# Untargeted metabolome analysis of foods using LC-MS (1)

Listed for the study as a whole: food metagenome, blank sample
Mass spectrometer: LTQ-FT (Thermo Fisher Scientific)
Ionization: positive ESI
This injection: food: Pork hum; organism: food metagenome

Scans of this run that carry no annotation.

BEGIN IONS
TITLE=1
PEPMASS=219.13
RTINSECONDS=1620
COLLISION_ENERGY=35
201.1001 100
173.0891 61
132.0079 28
202.0171 5
END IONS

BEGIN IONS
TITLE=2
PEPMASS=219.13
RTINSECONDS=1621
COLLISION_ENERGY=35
201.0562 100
173.0414 55
132.0592 35
END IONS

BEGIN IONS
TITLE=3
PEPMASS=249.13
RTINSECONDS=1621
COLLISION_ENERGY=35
149.9291 100
172.9526 26
203.1560 24
230.9547 18
103.8852 13
201.0749 5
END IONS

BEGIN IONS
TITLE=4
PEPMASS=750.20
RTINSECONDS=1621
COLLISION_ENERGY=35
686.3775 100
243.2864 77
521.2183 48
636.1644 39
685.6274 16
719.5461 11
369.3009 9
714.3788 8
671.1790 4
END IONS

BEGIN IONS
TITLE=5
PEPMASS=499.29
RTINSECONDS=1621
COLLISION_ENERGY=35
238.9967 100
410.0609 94
445.6564 89
389.8635 85
462.5617 82
263.1684 77
483.7489 76
482.4328 67
466.9444 65
279.0066 58
481.4050 52
258.1766 47
491.2896 41
239.9923 32
368.8170 31
469.5329 31
428.8156 29
253.2614 28
353.1288 28
147.0339 25
397.2195 23
197.1813 22
END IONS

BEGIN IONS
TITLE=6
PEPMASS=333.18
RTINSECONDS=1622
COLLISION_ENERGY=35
316.1565 100
315.1849 30
202.0283 20
323.9749 19
299.1699 19
239.1034 15
320.8836 12
311.2635 10
294.9080 9
269.2346 8
324.9567 8
114.1117 7
298.3306 5
275.8586 5
291.0514 5
286.8269 4
320.2604 4
END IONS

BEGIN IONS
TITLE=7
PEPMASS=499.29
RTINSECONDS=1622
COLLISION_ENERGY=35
353.1119 100
490.5794 51
258.2029 44
482.5553 37
275.2326 37
196.9898 30
239.1692 26
240.1701 25
481.2091 22
257.2838 18
484.7053 17
147.0559 17
443.2133 17
486.6763 17
225.2085 16
429.3974 16
454.3883 16
465.4748 13
452.9102 11
403.2360 10
479.4610 10
415.0605 10
END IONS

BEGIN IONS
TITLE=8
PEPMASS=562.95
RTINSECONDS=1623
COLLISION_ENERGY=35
534.2493 100
513.9240 62
544.6431 51
537.3240 41
477.3882 24
552.3447 24
510.0264 22
525.8398 20
545.4411 19
237.0480 16
387.8061 14
375.3412 11
397.2800 10
398.1658 8
416.1100 8
430.2293 5
186.0841 5
429.1110 5
END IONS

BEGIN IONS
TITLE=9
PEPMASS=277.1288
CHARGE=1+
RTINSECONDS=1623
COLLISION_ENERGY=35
260.0974 100
232.1940 66
261.1227 15
231.2613 8
110.0492 8
269.1534 6
157.1457 6
216.1764 4
139.0264 4
END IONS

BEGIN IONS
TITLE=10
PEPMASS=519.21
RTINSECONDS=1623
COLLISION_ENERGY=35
501.4706 100
462.4751 68
469.5274 60
430.1951 47
400.0677 44
309.3841 41
191.0773 27
443.9485 26
500.5832 26
499.1276 25
418.7964 20
503.3266 19
483.5497 17
369.0367 15
189.9926 15
502.2675 9
END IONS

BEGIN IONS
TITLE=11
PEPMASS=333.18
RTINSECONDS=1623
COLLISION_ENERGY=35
316.2578 100
324.3932 99
298.9968 41
239.0085 29
202.0490 23
220.2580 14
322.1330 10
212.1635 10
244.9785 8
261.1435 6
184.8811 5
171.1887 5
156.9603 5
END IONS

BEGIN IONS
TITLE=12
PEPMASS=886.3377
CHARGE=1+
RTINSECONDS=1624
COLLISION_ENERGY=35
868.4123 100
374.1657 52
503.0186 45
602.2157 27
267.2082 21
642.3861 18
606.3463 14
295.0557 13
713.5894 11
596.0706 11
611.3999 11
485.5593 11
421.0327 9
538.6091 9
788.1609 7
600.2708 6
355.9971 6
624.7557 5
END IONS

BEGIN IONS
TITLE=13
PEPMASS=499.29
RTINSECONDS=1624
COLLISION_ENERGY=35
353.3006 100
240.1964 82
472.4436 59
430.3951 57
354.0508 47
168.9207 36
491.1021 35
400.8940 31
380.8462 27
239.1905 25
437.3053 22
336.1239 21
257.2578 16
490.2840 12
225.1387 11
482.4769 9
436.3648 6
END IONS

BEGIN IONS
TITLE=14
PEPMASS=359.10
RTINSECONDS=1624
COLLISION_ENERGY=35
261.1719 100
341.1204 17
349.9693 12
245.0431 9
282.0376 5
211.0050 5
246.1062 5
342.0876 4
END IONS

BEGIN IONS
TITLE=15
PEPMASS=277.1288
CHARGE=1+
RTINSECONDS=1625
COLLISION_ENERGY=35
260.1144 100
232.1842 95
231.2226 11
193.1956 8
109.9315 6
235.0097 6
137.8483 5
216.2608 4
211.2128 4
END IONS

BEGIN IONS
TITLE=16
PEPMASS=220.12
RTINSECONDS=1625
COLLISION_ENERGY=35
202.0887 100
184.0804 25
174.0436 19
90.0049 12
133.1217 4
END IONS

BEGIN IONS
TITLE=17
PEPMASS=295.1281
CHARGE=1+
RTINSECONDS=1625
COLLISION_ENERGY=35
120.0197 100
147.9744 90
277.0632 84
249.2016 19
260.1736 18
130.0072 17
286.2415 4
END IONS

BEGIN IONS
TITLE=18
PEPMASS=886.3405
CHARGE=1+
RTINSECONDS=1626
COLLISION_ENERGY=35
602.2183 100
503.1002 87
868.3207 83
584.1982 29
485.0533 27
624.1909 18
840.3333 17
642.3848 16
731.2716 13
267.1947 13
374.2655 13
356.4211 12
850.4785 11
522.5365 10
822.6520 10
384.3783 8
296.0513 7
358.2098 7
495.0245 6
445.2158 5
537.6603 5
653.9033 5
END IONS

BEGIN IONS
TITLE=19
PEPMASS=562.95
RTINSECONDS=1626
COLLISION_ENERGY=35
547.8528 100
544.3209 67
554.1980 67
377.2697 41
385.1011 34
551.4294 28
454.9509 27
329.1898 22
432.3698 20
457.3913 18
486.9351 17
332.2260 16
464.9155 15
445.3915 9
448.4351 8
429.2250 7
350.4197 7
END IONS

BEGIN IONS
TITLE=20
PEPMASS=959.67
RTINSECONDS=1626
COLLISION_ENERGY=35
895.2896 100
943.8500 48
923.8995 46
571.6320 38
727.1246 25
941.3992 21
463.6985 15
935.8890 8
END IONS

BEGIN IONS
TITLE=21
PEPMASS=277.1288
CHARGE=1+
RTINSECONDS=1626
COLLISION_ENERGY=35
260.1173 100
232.0839 74
261.0306 26
191.9341 10
235.9532 9
109.8857 7
193.1630 6
209.7961 5
156.1441 4
END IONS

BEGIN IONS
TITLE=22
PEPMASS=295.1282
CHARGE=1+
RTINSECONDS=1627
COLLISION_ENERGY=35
120.0181 100
148.0367 100
277.1064 90
249.2196 20
260.2136 15
130.0256 11
END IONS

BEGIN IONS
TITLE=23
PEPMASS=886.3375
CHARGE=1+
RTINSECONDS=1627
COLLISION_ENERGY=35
503.0872 100
868.2299 76
485.3948 55
731.3323 55
602.0861 45
374.0335 25
584.1976 21
642.5301 18
757.4833 17
869.8966 12
266.9955 12
822.3564 10
491.2205 10
249.1835 7
826.6207 6
624.4741 6
268.0931 6
312.1140 5
355.9069 5
285.0472 5
END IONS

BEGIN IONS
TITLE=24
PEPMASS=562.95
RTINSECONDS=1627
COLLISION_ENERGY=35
553.8943 100
507.1168 92
490.2430 76
550.6108 73
482.7036 65
523.4296 60
358.8496 47
544.3876 46
512.1121 38
547.5576 36
526.9745 29
446.0479 26
331.8619 16
417.7839 15
452.9324 15
344.2063 14
448.4739 13
457.2541 12
226.1519 11
324.0615 10
400.2325 9
464.4042 9
END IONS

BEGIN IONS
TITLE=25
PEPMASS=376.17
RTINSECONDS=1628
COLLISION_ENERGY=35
229.0558 100
358.1959 51
201.0742 33
148.0348 16
341.0492 4
366.7216 4
END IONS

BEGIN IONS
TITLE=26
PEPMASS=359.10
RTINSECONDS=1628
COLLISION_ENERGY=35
261.1857 100
341.1679 17
245.1535 10
210.9980 6
282.0326 4
END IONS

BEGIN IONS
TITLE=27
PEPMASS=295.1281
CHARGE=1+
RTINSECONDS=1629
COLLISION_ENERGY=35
119.9357 100
148.0073 99
277.1330 67
249.1436 17
260.1724 9
103.0369 5
130.0110 4
END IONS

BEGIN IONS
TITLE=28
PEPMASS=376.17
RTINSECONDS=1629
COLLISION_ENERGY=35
228.9762 100
358.0819 66
148.0434 21
201.1219 20
339.8884 6
370.3900 6
END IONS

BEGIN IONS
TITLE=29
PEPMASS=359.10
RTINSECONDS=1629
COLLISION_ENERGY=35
261.1458 100
341.1624 13
245.1675 10
281.9572 8
210.9433 5
END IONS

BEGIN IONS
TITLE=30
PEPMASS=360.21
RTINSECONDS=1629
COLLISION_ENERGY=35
213.0027 100
262.2895 27
351.3702 14
185.0291 11
342.0953 6
342.9990 4
END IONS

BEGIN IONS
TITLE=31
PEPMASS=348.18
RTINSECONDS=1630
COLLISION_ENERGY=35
330.2870 100
229.0480 32
336.0698 10
201.0903 6
249.1045 4
END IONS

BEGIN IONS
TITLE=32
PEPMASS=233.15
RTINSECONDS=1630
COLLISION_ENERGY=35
215.0351 100
187.1676 69
132.0260 12
73.8818 5
END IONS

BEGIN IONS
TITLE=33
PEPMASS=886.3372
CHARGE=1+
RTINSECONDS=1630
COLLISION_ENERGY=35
503.1717 100
869.2965 72
731.1971 43
603.1370 42
513.3460 40
467.1498 39
585.3455 32
489.5262 30
644.0076 28
602.0866 27
732.3073 19
650.2895 19
574.3816 18
759.0507 18
608.5369 17
267.3073 16
357.4329 16
753.2375 11
503.9318 9
522.0110 9
356.0851 7
797.1539 7
END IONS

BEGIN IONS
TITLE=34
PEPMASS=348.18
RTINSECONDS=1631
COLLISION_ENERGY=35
330.2777 100
228.9866 45
336.0818 6
END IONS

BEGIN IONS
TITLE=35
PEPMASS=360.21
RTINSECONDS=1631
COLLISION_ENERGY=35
213.0211 100
262.2230 19
185.1561 13
147.9524 6
342.2544 5
END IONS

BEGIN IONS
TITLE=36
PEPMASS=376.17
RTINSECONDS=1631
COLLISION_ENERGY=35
229.0102 100
358.2143 62
201.1296 19
148.0189 18
357.3380 9
361.3595 7
370.3292 6
333.4139 4
END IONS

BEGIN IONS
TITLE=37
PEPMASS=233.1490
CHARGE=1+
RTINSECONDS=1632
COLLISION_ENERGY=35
215.0480 100
187.0529 71
132.0405 17
END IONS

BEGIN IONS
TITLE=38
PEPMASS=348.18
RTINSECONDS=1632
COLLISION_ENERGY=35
330.1797 100
229.0597 43
335.9518 19
339.0443 4
END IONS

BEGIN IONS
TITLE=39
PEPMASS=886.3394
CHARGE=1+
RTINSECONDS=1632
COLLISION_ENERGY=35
868.4935 100
503.1883 92
374.1029 68
869.3696 65
603.3265 52
374.9459 48
719.9947 42
732.1232 36
504.2506 31
575.0803 27
601.8016 26
338.0242 18
602.4423 17
232.2862 16
566.2541 15
794.8248 15
678.2315 14
507.4254 14
758.5683 14
349.2801 13
539.1135 13
850.5396 12
END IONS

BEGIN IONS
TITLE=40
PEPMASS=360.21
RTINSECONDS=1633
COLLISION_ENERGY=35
213.1061 100
185.0947 18
262.0848 16
351.4164 5
END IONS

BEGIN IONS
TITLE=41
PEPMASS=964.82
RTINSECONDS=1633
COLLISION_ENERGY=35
946.9655 100
874.6188 54
774.4491 53
504.5198 48
425.2806 47
505.9670 43
760.1606 36
689.4834 23
918.0341 18
816.9365 16
410.7868 16
634.4484 14
309.0012 9
END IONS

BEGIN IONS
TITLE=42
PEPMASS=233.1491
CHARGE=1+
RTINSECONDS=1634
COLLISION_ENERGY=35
215.1270 100
187.0550 70
131.9524 14
73.9560 4
END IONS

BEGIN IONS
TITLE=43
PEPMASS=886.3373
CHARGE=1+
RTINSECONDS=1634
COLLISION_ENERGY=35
503.1313 100
602.3058 75
603.2682 55
868.5335 49
869.3425 42
840.5365 27
642.5082 27
584.2582 26
485.2813 25
851.6005 20
504.1811 15
731.0410 13
374.3624 11
841.4710 10
467.1262 10
713.2571 9
356.1425 8
575.2701 8
474.0579 8
375.1301 7
473.1921 7
643.4860 7
END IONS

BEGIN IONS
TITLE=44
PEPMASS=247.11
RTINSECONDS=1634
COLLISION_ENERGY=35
115.9938 100
229.0133 57
230.0712 37
104.0068 37
201.0035 33
198.8824 13
210.9453 11
219.2363 9
212.0628 7
182.1727 7
END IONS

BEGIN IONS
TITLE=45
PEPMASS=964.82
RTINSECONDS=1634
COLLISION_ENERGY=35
924.8985 100
805.7350 61
581.7014 32
901.1734 6
END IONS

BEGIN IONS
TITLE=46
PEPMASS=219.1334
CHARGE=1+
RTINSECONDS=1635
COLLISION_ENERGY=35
202.1041 100
174.0798 46
133.0672 18
184.0625 10
132.1526 8
89.9272 7
173.1354 6
END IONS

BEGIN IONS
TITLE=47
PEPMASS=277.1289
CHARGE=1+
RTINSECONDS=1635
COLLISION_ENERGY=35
259.0637 100
231.1044 82
110.0288 14
156.0101 10
215.1377 9
192.0064 7
210.1243 5
137.9088 4
END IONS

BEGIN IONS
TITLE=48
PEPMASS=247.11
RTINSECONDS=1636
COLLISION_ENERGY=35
116.0147 100
229.0235 53
230.0921 47
103.9223 33
201.0989 17
210.8203 13
199.1184 8
181.9934 7
END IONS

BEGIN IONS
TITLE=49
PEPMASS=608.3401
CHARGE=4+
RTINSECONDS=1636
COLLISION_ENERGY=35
1995.4041 100
1979.5177 51
1850.2408 44
667.3046 43
1983.7576 41
1987.8240 36
1997.0148 32
1989.4758 28
1936.7922 25
1994.5995 21
1912.5677 19
1973.4159 13
1960.6942 10
724.8760 9
1986.8497 8
1998.9493 8
1929.6238 8
1925.6327 8
1893.6141 8
1954.1356 7
1976.0299 7
413.3428 7
END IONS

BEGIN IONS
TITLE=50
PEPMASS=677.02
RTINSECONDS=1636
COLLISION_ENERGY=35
662.0208 100
496.4282 51
542.6768 46
664.7643 45
659.9554 43
444.1291 33
531.1163 29
601.2991 28
557.6335 26
474.6617 23
451.0270 23
227.8367 21
571.2465 15
594.2276 15
509.5710 14
491.5441 14
561.5070 14
442.2460 12
575.0169 12
398.3287 12
354.1205 11
544.2947 10
END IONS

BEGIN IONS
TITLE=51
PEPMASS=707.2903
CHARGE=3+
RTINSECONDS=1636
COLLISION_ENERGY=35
1965.6090 100
1982.2535 56
1952.1823 37
1985.2058 32
745.5963 23
1933.6018 23
1945.9452 19
1987.7023 19
1983.8361 19
1969.4240 19
938.7913 16
1990.4740 12
1991.6940 11
1986.2552 9
1956.0724 8
874.2681 7
1912.9323 7
1973.3225 6
1964.9701 6
800.9885 5
1935.2611 5
746.4380 5
END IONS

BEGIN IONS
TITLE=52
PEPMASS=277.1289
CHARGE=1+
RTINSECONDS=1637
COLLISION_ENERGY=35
259.1489 100
231.1628 86
215.0932 12
109.9472 12
156.1253 9
192.0459 8
210.0684 6
137.8261 4
END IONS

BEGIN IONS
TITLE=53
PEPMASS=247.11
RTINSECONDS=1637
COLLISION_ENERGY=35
115.9040 100
229.1030 48
230.0062 44
103.9666 25
201.1030 19
199.1668 9
182.1873 5
END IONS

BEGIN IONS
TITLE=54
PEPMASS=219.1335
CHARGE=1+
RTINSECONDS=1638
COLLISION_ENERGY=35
202.1250 100
174.0632 50
133.0302 18
132.0216 9
184.0673 8
173.0699 6
89.8701 5
END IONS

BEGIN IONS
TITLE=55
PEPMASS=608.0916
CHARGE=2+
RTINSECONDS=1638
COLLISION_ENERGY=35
667.2424 100
780.6696 26
560.5994 25
413.2690 22
571.7902 20
508.1989 15
705.3197 13
652.0287 13
821.7066 12
935.6589 11
783.9431 10
428.3846 10
736.9539 8
774.0041 7
570.1029 7
568.7831 7
576.2964 7
668.1100 7
728.4710 7
664.7045 6
505.2958 6
679.9616 5
END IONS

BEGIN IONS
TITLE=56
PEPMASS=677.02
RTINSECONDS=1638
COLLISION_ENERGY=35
579.1564 100
598.9839 91
413.9108 82
633.0212 69
526.2705 59
601.4145 55
553.8270 47
607.9965 43
548.5429 26
512.0980 23
212.0260 19
END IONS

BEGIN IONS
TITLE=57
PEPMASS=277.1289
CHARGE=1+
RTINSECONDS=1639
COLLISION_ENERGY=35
259.0753 100
231.1123 78
109.9135 14
156.0994 12
215.0643 10
192.0677 5
210.1475 5
END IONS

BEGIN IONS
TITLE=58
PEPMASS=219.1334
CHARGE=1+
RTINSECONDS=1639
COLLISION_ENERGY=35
202.0880 100
174.0524 47
132.9854 15
132.0047 12
173.0841 5
184.0598 5
END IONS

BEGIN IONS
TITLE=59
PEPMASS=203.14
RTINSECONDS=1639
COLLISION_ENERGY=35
131.9828 100
184.9880 48
157.0405 41
END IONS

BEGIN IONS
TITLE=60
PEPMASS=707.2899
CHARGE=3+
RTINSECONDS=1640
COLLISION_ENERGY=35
745.6371 100
1984.3191 85
1978.5212 76
1883.3646 65
938.6016 63
874.2256 49
1986.2301 29
1947.5408 26
1912.0883 26
1903.6776 24
1895.7039 22
1966.5667 21
1970.6329 18
1923.4708 18
632.9340 17
694.3438 16
690.0237 15
800.9627 15
1895.0831 14
809.4238 14
1933.3815 13
695.6011 13
END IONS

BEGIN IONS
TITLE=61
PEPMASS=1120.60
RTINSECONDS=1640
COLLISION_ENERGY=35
772.0063 100
462.1788 96
891.6227 56
959.4677 15
END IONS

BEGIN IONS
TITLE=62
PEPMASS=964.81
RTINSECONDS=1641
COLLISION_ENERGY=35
851.5610 100
753.6628 94
866.9724 88
896.3235 86
946.0181 72
948.0547 11
END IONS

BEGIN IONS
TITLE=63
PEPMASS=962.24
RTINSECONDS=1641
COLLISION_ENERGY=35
869.6627 100
783.6042 45
789.5807 42
734.5112 41
346.7297 37
536.9055 21
711.8976 17
END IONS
